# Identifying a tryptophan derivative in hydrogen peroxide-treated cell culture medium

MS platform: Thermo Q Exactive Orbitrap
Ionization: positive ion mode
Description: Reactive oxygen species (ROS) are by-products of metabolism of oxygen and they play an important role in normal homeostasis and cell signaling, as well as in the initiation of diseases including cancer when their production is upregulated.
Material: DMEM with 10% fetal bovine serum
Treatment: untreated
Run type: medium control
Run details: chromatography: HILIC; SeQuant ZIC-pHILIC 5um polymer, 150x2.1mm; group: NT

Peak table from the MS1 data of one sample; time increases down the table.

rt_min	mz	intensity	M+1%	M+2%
3.55	292.107	7.3e4	-	-
3.55	97.992	7.3e4	-	-
3.55	331.956	5.9e4	-	-
3.55	150.055	4.2e4	-	-
3.55	212.206	4.0e4	-	-
3.57	174.149	1.0e5	-	-
3.57	238.164	9.0e4	-	-
3.57	332.946	5.7e4	-	-
3.57	307.114	4.5e4	-	-
3.57	215.978	3.5e4	-	-
3.59	217.104	1.7e5	-	-
3.59	192.068	4.2e4	-	-
3.59	142.123	3.9e4	-	-
3.62	250.050	1.8e5	-	-
3.62	194.037	9.5e4	-	-
3.62	246.242	8.6e4	-	-
3.62	166.097	6.1e4	-	-
3.62	224.149	5.3e4	-	-
3.62	146.060	5.2e4	-	-
3.62	236.072	4.6e4	-	-
3.62	134.089	3.9e4	-	-
3.62	650.644	3.6e4	-	-
3.62	240.180	3.4e4	-	-
3.64	330.948	1.3e5	-	-
3.64	215.070	1.1e5	-	-
3.64	190.053	1.0e5	-	-
3.64	163.061	9.6e4	-	-
3.64	152.128	8.9e4	-	-
3.64	355.302	7.7e4	26	-
3.64	212.204	5.7e4	-	-
3.64	207.122	5.4e4	-	-
3.64	178.107	4.6e4	-	-
3.64	203.223	4.3e4	-	-
3.64	213.091	3.9e4	-	-
3.66	190.050	3.2e5	9	-
3.66	165.048	3.1e5	-	-
3.66	196.076	4.8e4	-	-
3.66	258.927	3.9e4	-	-
3.66	199.169	3.6e4	-	-
3.68	195.171	4.0e5	11	-
3.68	142.086	2.2e5	-	-
3.68	124.087	1.7e5	-	-
3.68	236.091	1.4e5	-	-
3.68	298.346	1.3e5	23	-
3.68	111.056	1.1e5	-	-
3.68	141.066	5.6e4	-	-
3.68	116.053	5.0e4	-	-
3.68	247.053	3.9e4	-	-
3.68	144.048	3.7e4	-	-
3.70	256.929	6.9e4	-	-
3.70	134.071	5.2e4	-	-
3.70	129.066	5.0e4	-	-
3.73	164.054	7.4e4	-	-
3.73	194.973	6.0e4	-	-
3.73	145.032	4.8e4	-	-
3.73	360.361	4.3e4	-	-
3.73	154.097	4.0e4	-	-
3.73	148.076	3.5e4	-	-
3.73	227.175	3.4e4	-	-
3.75	103.087	1.0e5	-	-
3.75	208.117	4.3e4	-	-
3.77	152.016	2.7e5	-	-
3.77	195.059	8.8e4	-	-
3.77	176.070	5.9e4	-	-
3.77	124.076	4.4e4	-	-
3.81	195.074	2.2e5	-	-
3.81	222.052	1.4e5	-	-
3.81	160.112	3.9e4	-	-
3.81	257.099	3.8e4	-	-
3.83	235.117	3.7e5	9	-
3.83	225.947	1.1e5	-	-
3.83	221.169	7.3e4	-	-
3.85	223.949	2.4e5	-	-
3.85	271.318	6.1e4	-	-
3.85	143.081	4.5e4	-	-
3.85	170.092	3.6e4	-	-
3.88	138.066	3.7e5	4	-
3.88	252.143	1.7e5	-	-
3.94	167.993	2.9e5	-	-
3.94	138.091	3.9e4	-	-
3.96	270.315	3.5e5	-	-
3.96	194.081	1.2e5	12	-
3.96	173.071	1.1e5	-	-
3.96	110.060	4.9e4	-	-
3.99	151.130	1.3e5	-	-
3.99	168.162	5.4e4	-	-
3.99	265.069	3.4e4	-	-
4.01	107.071	7.6e4	-	-
4.01	332.330	7.5e4	-	-
4.01	169.076	5.5e4	-	-
4.01	243.087	5.0e4	-	-
4.03	175.086	5.0e4	-	-
4.03	157.170	4.9e4	-	-
4.06	147.055	2.8e5	-	-
4.06	120.056	6.8e4	-	-
4.06	132.066	4.0e4	-	-
4.10	73.077	4.5e5	-	-
4.12	151.130	1.1e5	-	-
4.12	173.078	8.0e4	-	-
4.12	212.040	5.5e4	-	-
4.12	168.163	4.4e4	-	-
4.15	151.032	3.4e5	5	-
4.15	174.022	2.3e5	-	-
4.15	151.063	1.1e5	-	-
4.15	133.097	8.0e4	-	-
4.15	81.045	7.8e4	-	-
4.15	206.138	7.5e4	-	-
4.15	178.029	6.1e4	-	-
4.15	175.107	5.8e4	-	-
4.15	180.101	4.6e4	-	-
4.17	192.068	1.4e5	-	-
4.17	136.062	9.5e4	-	-
4.21	134.081	8.8e4	-	-
4.21	172.006	5.0e4	-	-
4.28	161.071	2.0e5	-	-
4.28	103.956	2.0e5	-	-
4.28	302.916	1.9e5	-	-
4.28	304.915	6.8e4	-	-
4.28	242.283	6.7e4	-	-
4.28	212.151	6.0e4	-	-
4.28	137.059	5.1e4	-	-
4.28	152.948	4.0e4	-	-
4.30	130.966	4.4e5	-	-
4.30	324.845	3.6e5	5	36
4.30	86.061	3.0e5	-	-
4.30	322.846	2.5e5	-	-
4.30	344.927	2.1e5	11	-
4.30	132.965	1.7e5	-	-
4.30	219.898	1.4e5	-	-
4.30	221.896	1.3e5	-	-
4.30	147.012	8.1e4	-	-
4.30	265.959	6.8e4	-	-
4.30	146.948	6.1e4	-	-
4.30	194.886	5.9e4	-	-
4.30	147.977	4.4e4	-	-
4.33	192.887	7.1e4	-	-
4.33	145.979	6.7e4	-	-
4.35	144.950	1.5e5	-	-
4.35	105.954	7.0e4	-	-
4.35	146.947	6.7e4	-	-
4.37	152.070	1.2e5	-	-
4.37	180.065	8.8e4	-	-
4.40	131.108	5.5e4	-	-
4.42	388.935	3.9e4	-	-
4.42	172.060	3.5e4	-	-
4.42	256.107	3.5e4	-	-
4.42	187.060	3.4e4	-	-
4.44	253.128	9.0e4	-	-
4.44	386.937	7.2e4	-	-
4.44	258.123	6.8e4	-	-
4.44	172.107	6.5e4	-	-
4.44	212.038	5.7e4	-	-
4.44	444.403	4.5e4	-	-
4.46	72.045	1.3e5	-	-
4.46	346.925	9.1e4	-	-
4.46	114.055	5.6e4	-	-
4.46	371.297	5.0e4	-	-
4.46	70.066	4.6e4	-	-
4.46	449.220	3.9e4	-	-
4.46	372.958	3.7e4	-	-
4.48	145.014	9.0e4	-	-
4.48	363.183	6.5e4	-	-
4.48	340.393	6.3e4	-	-
4.48	105.034	5.6e4	-	-
4.48	147.013	4.5e4	-	-
4.48	127.073	4.2e4	-	-
4.50	279.090	2.7e5	14	-
4.50	218.080	1.3e5	-	-
4.50	127.087	7.4e4	-	-
4.50	79.042	7.4e4	-	-
4.50	120.048	6.7e4	-	-
4.50	153.091	5.3e4	-	-
4.50	228.001	5.3e4	-	-
4.52	81.018	3.0e5	-	-
4.52	105.043	4.5e4	-	-
4.55	105.045	6.8e4	-	-
4.55	123.434	6.2e4	-	-
4.55	243.055	5.2e4	-	-
4.55	312.361	4.8e4	-	-
4.55	247.107	4.3e4	-	-
4.55	142.097	3.9e4	-	-
4.57	80.050	3.5e5	-	-
4.57	123.130	3.3e5	-	-
4.57	124.083	2.0e5	-	-
4.57	175.058	1.8e5	-	-
4.57	113.071	1.4e5	-	-
4.57	226.003	9.8e4	-	-
4.57	122.681	6.8e4	-	-
4.57	123.431	6.3e4	-	-
4.57	137.082	5.8e4	-	-
4.57	120.048	5.1e4	-	-
4.57	383.216	4.8e4	-	-
4.57	213.072	4.8e4	-	-
4.57	904.777	4.7e4	-	-
4.57	353.427	4.5e4	-	-
4.57	115.405	3.8e4	-	-
4.59	122.678	1.3e5	-	-
4.59	123.434	1.3e5	-	-
4.59	79.009	1.1e5	-	-
4.59	79.034	1.1e5	-	-
